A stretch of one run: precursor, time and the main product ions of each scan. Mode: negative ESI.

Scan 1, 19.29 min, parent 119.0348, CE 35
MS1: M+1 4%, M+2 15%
M/Z | I(rel)
59.0136 | 100

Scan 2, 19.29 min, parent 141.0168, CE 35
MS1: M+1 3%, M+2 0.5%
M/Z | I(rel)
59.0135 | 100

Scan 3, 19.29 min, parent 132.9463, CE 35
M/Z | I(rel)
59.0136 | 100
74.0202 | 12
80.0081 | 15
95.9271 | 14

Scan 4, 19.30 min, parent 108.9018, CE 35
M/Z | I(rel)
62.8455 | 94
67.1284 | 87
70.2124 | 89
74.3679 | 100
99.4321 | 100
100.6038 | 82

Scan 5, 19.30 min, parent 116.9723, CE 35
M/Z | I(rel)
55.6146 | 32
59.0134 | 100
69.0446 | 25
74.7005 | 24
82.1313 | 29
109.6177 | 25

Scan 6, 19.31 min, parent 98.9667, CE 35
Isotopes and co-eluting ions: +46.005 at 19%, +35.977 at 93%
M/Z | I(rel)
59.6163 | 23
60.2854 | 24
60.9926 | 100
67.0279 | 23

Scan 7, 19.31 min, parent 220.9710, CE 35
M/Z | I(rel)
59.0133 | 100
108.9274 | 32
110.9708 | 30
149.9989 | 34
186.8344 | 34
205.1232 | 37

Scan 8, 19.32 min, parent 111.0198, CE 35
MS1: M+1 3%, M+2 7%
M/Z | I(rel)
50.2811 | 33
57.7236 | 38
66.9852 | 36
67.6927 | 39
79.6122 | 35
81.2734 | 40
83.9308 | 34
93.1321 | 32
97.8443 | 38
103.2540 | 32
106.3922 | 34
111.0194 | 100

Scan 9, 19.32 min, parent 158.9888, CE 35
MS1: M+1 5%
M/Z | I(rel)
59.0135 | 100

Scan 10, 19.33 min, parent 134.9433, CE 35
M/Z | I(rel)
59.0135 | 100
70.9023 | 66
99.9253 | 98

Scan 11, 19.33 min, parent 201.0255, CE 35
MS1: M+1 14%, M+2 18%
M/Z | I(rel)
55.2958 | 18
58.7728 | 15
59.0136 | 100
61.2572 | 15
61.9687 | 18
65.7709 | 20
69.7476 | 15
72.3114 | 14
78.5819 | 15
164.4639 | 16
180.6861 | 15

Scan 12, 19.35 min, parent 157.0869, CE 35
M/Z | I(rel)
59.0135 | 100

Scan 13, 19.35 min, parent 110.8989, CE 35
M/Z | I(rel)
54.1796 | 93
56.1512 | 86
56.3636 | 89
57.3330 | 94
57.4284 | 77
58.6592 | 99
82.1210 | 94
83.5035 | 99
84.1840 | 81
85.4127 | 88
94.2400 | 100

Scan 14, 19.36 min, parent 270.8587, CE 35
M/Z | I(rel)
53.0258 | 65
59.0135 | 100
63.9271 | 69
96.8755 | 79
105.9244 | 79
171.9945 | 81

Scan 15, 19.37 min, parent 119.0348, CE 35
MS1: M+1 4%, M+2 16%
M/Z | I(rel)
59.0135 | 100

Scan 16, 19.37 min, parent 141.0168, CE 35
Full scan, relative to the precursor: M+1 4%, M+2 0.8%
M/Z | I(rel)
59.0135 | 100

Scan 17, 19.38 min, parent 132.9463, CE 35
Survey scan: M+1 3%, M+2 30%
M/Z | I(rel)
53.9045 | 17
59.0135 | 100
82.9028 | 21
97.0128 | 18
100.0430 | 17
104.0275 | 15
124.8784 | 18

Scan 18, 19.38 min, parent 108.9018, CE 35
M/Z | I(rel)
62.6312 | 91
74.2322 | 87
87.1539 | 100

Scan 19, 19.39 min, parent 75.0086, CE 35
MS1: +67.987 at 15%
M/Z | I(rel)
51.2563 | 55
75.0083 | 100

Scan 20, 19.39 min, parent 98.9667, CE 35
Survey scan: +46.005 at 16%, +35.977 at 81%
M/Z | I(rel)
59.0134 | 62
60.9926 | 100
64.7388 | 30
69.7777 | 33
72.8180 | 28
78.1255 | 30
95.0955 | 31

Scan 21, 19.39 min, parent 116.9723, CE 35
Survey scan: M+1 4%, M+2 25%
M/Z | I(rel)
53.5083 | 23
57.9689 | 22
59.0134 | 100
61.4882 | 22
66.6537 | 21
67.8471 | 22
71.5577 | 24
75.0081 | 27
78.8150 | 25
83.6620 | 26
84.3533 | 24
96.7471 | 21
101.1820 | 23

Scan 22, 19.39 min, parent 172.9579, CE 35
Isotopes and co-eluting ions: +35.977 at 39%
M/Z | I(rel)
50.5206 | 36
52.6575 | 36
73.6504 | 30
75.1164 | 37
82.7702 | 36
95.2455 | 37
98.5942 | 34
108.6952 | 32
111.7062 | 34
114.9468 | 35
123.7880 | 32
128.2793 | 39
154.9469 | 100

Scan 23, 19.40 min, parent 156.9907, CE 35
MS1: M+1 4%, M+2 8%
M/Z | I(rel)
59.0135 | 100

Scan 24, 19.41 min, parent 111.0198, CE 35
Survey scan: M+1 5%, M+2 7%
M/Z | I(rel)
50.5193 | 37
55.0158 | 29
56.2415 | 35
62.5409 | 29
63.1819 | 29
65.5035 | 32
67.2327 | 34
87.1400 | 34
101.3011 | 30
102.8793 | 34
111.0195 | 100

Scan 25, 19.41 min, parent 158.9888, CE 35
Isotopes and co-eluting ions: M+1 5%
M/Z | I(rel)
59.0135 | 100
61.0177 | 5

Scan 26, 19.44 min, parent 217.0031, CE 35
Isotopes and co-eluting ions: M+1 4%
M/Z | I(rel)
51.2279 | 11
51.5370 | 11
52.4120 | 11
59.0135 | 100
62.9912 | 11
64.5569 | 12
71.5247 | 11
77.7945 | 12
112.4165 | 11
137.6802 | 11
142.2820 | 12
159.7086 | 13
159.7164 | 11
174.9919 | 22

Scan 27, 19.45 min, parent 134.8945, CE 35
M/Z | I(rel)
59.0135 | 44
62.9802 | 20
65.0143 | 21
69.0598 | 22
69.9519 | 24
78.9680 | 21
88.9668 | 21
99.9252 | 52
107.0360 | 38
128.9213 | 22
129.1571 | 24
134.8940 | 100

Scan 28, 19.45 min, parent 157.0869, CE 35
M/Z | I(rel)
59.0135 | 100

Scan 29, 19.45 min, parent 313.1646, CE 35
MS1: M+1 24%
M/Z | I(rel)
158.8837 | 11
184.0154 | 20
185.0075 | 52
185.0154 | 12
253.2167 | 31
255.8028 | 11
313.1650 | 100

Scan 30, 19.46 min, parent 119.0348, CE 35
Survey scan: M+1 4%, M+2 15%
M/Z | I(rel)
59.0135 | 100

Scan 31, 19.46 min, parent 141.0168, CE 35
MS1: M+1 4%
M/Z | I(rel)
59.0135 | 100

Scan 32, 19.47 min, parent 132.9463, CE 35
M/Z | I(rel)
50.2549 | 16
51.4873 | 17
52.0622 | 15
59.0135 | 100
74.6636 | 19
86.1860 | 18
130.3151 | 19

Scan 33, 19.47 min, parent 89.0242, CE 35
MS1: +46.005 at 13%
M/Z | I(rel)
50.5881 | 38
53.3621 | 38
59.1917 | 35
59.4443 | 60
65.0258 | 37
65.7245 | 39
65.9742 | 42
67.5044 | 43
89.0240 | 100

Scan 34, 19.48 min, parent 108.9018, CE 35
M/Z | I(rel)
55.6695 | 100
68.2886 | 84
87.9706 | 89
94.4389 | 92

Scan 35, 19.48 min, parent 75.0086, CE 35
M/Z | I(rel)
57.9509 | 44
61.9372 | 33
65.3572 | 38
70.6635 | 38
75.0083 | 100

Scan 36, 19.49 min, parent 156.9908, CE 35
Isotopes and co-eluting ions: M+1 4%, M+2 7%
M/Z | I(rel)
59.0135 | 100

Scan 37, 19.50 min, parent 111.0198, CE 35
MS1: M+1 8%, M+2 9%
M/Z | I(rel)
56.0346 | 36
65.9598 | 43
70.9247 | 35
111.0195 | 100

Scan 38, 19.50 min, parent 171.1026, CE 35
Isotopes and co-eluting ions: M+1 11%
M/Z | I(rel)
59.0134 | 80
171.1021 | 100

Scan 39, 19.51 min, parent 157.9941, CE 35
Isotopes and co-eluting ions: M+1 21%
M/Z | I(rel)
59.0135 | 100
60.0169 | 28

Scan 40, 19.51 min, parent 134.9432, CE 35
M/Z | I(rel)
56.0272 | 32
59.0134 | 100
99.9254 | 94
121.1147 | 39
132.0490 | 32

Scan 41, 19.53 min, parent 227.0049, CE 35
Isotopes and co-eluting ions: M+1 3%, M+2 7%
M/Z | I(rel)
59.0135 | 100
148.9726 | 10
166.9832 | 23

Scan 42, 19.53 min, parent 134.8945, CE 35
M/Z | I(rel)
56.0578 | 18
59.0135 | 43
70.0011 | 16
84.0665 | 17
111.0100 | 19
134.8941 | 100

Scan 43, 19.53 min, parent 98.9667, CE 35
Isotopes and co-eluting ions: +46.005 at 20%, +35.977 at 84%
M/Z | I(rel)
51.1538 | 25
58.0233 | 23
59.0134 | 39
60.9927 | 100
66.1821 | 27
93.8505 | 22

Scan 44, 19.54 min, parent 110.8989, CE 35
M/Z | I(rel)
53.8244 | 100
68.1159 | 90
75.8732 | 81
101.0511 | 80
104.6265 | 88

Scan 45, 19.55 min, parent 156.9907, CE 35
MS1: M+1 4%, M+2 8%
M/Z | I(rel)
59.0135 | 100

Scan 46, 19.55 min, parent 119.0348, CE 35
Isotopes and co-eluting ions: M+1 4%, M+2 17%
M/Z | I(rel)
59.0136 | 100

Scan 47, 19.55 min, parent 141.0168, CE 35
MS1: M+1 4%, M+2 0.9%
M/Z | I(rel)
59.0135 | 100

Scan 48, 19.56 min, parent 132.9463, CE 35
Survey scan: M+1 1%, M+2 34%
M/Z | I(rel)
52.9316 | 14
59.0135 | 100
76.8892 | 15
89.9424 | 19
130.0751 | 17

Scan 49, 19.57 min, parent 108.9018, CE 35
M/Z | I(rel)
50.5615 | 51
51.5591 | 51
60.0480 | 49
62.7764 | 52
63.1464 | 48
66.1192 | 48
67.0297 | 100
73.4658 | 49
84.1402 | 52
98.9674 | 56

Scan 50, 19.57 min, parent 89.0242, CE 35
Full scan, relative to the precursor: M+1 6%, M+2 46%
M/Z | I(rel)
51.2598 | 69
55.0016 | 52
61.1784 | 61
81.0625 | 56
81.7024 | 56
89.0238 | 100

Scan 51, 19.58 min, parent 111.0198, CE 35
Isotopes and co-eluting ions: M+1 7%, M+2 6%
M/Z | I(rel)
51.2665 | 36
52.3348 | 36
52.4635 | 35
55.3346 | 36
58.2459 | 36
62.9638 | 32
70.2055 | 34
73.8856 | 40
84.7338 | 36
85.6431 | 53
89.3843 | 35
104.8011 | 36
111.0193 | 100

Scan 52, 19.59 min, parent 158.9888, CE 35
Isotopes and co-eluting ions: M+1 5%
M/Z | I(rel)
59.0135 | 100
61.0176 | 4

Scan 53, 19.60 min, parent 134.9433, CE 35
M/Z | I(rel)
50.0239 | 30
59.0135 | 59
99.9253 | 100

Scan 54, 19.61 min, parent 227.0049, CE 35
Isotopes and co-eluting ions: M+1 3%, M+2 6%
M/Z | I(rel)
59.0135 | 100
148.9725 | 10
166.9832 | 24

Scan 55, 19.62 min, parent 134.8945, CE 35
M/Z | I(rel)
59.0134 | 25
64.0819 | 11
65.0142 | 14
76.0815 | 14
99.9253 | 35
134.8942 | 100

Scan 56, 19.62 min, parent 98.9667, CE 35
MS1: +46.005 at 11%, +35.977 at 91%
M/Z | I(rel)
54.0962 | 22
54.1433 | 23
56.1031 | 19
56.1457 | 22
57.9675 | 22
58.3565 | 19
58.4638 | 21
59.0135 | 32
59.6703 | 21
60.9926 | 100
64.4574 | 22
65.6616 | 20
66.1063 | 21
83.4989 | 22

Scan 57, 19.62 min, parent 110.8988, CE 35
M/Z | I(rel)
63.0148 | 80
63.2316 | 95
67.1063 | 86
102.1265 | 88
104.4848 | 100

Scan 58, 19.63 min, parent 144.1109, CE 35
M/Z | I(rel)
60.0169 | 67
61.9879 | 87
66.5285 | 60
69.2382 | 61
69.4570 | 61
93.6406 | 57
98.5860 | 52
98.6580 | 66
99.7526 | 55
104.6694 | 57
144.1105 | 100

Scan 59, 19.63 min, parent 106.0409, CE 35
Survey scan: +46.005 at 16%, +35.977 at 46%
M/Z | I(rel)
59.0135 | 100
60.0167 | 25
65.0141 | 25
75.9323 | 7
98.0743 | 7
106.0405 | 9

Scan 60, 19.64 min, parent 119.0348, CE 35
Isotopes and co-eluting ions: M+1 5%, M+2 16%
M/Z | I(rel)
59.0135 | 100

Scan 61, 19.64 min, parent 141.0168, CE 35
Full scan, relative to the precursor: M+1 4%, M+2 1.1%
M/Z | I(rel)
59.0135 | 100

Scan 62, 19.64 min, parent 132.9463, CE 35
M/Z | I(rel)
59.0135 | 100
62.9403 | 15
87.9150 | 15
91.9018 | 13
93.9307 | 13

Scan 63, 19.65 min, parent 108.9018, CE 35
M/Z | I(rel)
51.2499 | 100
52.1893 | 91
53.2314 | 92
63.9635 | 100
69.5235 | 95
89.8049 | 90
89.9234 | 94
95.7971 | 90

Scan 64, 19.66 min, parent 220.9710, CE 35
M/Z | I(rel)
59.0134 | 94
75.0817 | 39
80.0625 | 37
114.8882 | 37
166.9831 | 100

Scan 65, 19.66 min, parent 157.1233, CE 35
M/Z | I(rel)
59.0135 | 100

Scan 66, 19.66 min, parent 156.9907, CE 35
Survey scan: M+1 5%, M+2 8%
M/Z | I(rel)
59.0135 | 100

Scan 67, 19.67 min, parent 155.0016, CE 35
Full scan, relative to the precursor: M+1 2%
M/Z | I(rel)
59.0135 | 100

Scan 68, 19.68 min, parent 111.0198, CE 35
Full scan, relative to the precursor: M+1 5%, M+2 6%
M/Z | I(rel)
55.6393 | 42
57.4064 | 40
68.2120 | 37
75.6224 | 40
76.2438 | 38
95.4568 | 37
100.5552 | 38
111.0195 | 100

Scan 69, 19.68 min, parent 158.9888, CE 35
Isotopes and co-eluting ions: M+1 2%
M/Z | I(rel)
59.0135 | 100
60.9927 | 4

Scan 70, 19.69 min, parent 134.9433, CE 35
M/Z | I(rel)
59.0134 | 87
64.9729 | 33
75.9481 | 30
88.0270 | 35
91.8630 | 35
99.9253 | 100
127.0036 | 37

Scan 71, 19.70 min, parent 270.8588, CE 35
M/Z | I(rel)
59.0134 | 100
75.9730 | 40
209.8787 | 48
257.0970 | 60

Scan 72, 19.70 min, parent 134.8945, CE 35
M/Z | I(rel)
59.0134 | 48
99.9253 | 56
107.0360 | 21
134.8942 | 100

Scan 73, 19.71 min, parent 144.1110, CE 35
M/Z | I(rel)
61.9880 | 100
69.0268 | 68
90.1221 | 82
91.9325 | 83
105.8529 | 76
125.0758 | 98
129.1409 | 78

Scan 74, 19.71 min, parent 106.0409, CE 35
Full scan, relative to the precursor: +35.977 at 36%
M/Z | I(rel)
59.0135 | 100
60.0168 | 16
65.0140 | 30
67.0158 | 9

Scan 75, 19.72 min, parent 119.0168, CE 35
M/Z | I(rel)
59.0136 | 100

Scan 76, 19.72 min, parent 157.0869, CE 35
M/Z | I(rel)
59.0135 | 100

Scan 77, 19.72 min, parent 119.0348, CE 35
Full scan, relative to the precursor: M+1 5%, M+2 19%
M/Z | I(rel)
59.0136 | 100

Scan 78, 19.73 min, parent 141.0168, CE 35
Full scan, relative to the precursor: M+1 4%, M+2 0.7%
M/Z | I(rel)
59.0135 | 100

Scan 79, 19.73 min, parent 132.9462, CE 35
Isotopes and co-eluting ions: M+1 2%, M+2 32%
M/Z | I(rel)
54.4108 | 15
57.0994 | 17
59.0135 | 100
67.0034 | 16
71.7675 | 15
79.3964 | 16
91.9630 | 17
94.1759 | 17
100.4995 | 16
104.5716 | 18
111.2002 | 17
128.4028 | 17

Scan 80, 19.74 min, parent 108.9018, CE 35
M/Z | I(rel)
64.5628 | 98
65.0186 | 100
89.8890 | 94

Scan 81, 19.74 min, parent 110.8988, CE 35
M/Z | I(rel)
61.0204 | 97
91.9269 | 100

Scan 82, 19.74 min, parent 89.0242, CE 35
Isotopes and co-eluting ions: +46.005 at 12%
M/Z | I(rel)
51.2305 | 81
51.4115 | 71
62.7372 | 72
63.5264 | 76
63.8828 | 75
76.2648 | 81
89.0239 | 100

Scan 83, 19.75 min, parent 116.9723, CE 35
M/Z | I(rel)
52.7591 | 25
59.0134 | 100
59.2701 | 27
60.2788 | 30
68.1298 | 30
76.6454 | 32
85.4991 | 31
94.5592 | 26
99.9254 | 78
101.1864 | 28

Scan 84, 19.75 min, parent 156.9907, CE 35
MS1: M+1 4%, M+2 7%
M/Z | I(rel)
59.0135 | 100

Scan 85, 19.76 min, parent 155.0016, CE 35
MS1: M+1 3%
M/Z | I(rel)
59.0135 | 100

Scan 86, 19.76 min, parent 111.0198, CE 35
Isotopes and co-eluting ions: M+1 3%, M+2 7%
M/Z | I(rel)
69.5639 | 36
92.7464 | 36
111.0195 | 100

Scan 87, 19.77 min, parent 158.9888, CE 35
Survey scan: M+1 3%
M/Z | I(rel)
59.0135 | 100
60.0168 | 5
61.0178 | 8

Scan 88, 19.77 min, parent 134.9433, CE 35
M/Z | I(rel)
59.0134 | 78
99.9254 | 100
115.0934 | 34

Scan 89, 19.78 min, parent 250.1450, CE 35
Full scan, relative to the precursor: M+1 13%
M/Z | I(rel)
51.9907 | 18
59.9347 | 15
142.0345 | 13
156.0089 | 17
250.1443 | 100

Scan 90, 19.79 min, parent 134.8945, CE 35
M/Z | I(rel)
59.0135 | 19
72.0234 | 12
72.9583 | 12
84.9702 | 13
99.9254 | 41
122.0966 | 12
134.8943 | 100

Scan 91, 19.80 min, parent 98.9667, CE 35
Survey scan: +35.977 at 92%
M/Z | I(rel)
57.9879 | 18
58.9347 | 19
58.9556 | 19
59.0135 | 52
60.9929 | 100
60.9943 | 18
62.8904 | 17
92.9427 | 19

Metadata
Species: Vibrio cholerae
Instrument: Thermo Fusion Orbitrap
Strain: N16961 background
Material: bacterial cells
Method: hilic neg
Sample: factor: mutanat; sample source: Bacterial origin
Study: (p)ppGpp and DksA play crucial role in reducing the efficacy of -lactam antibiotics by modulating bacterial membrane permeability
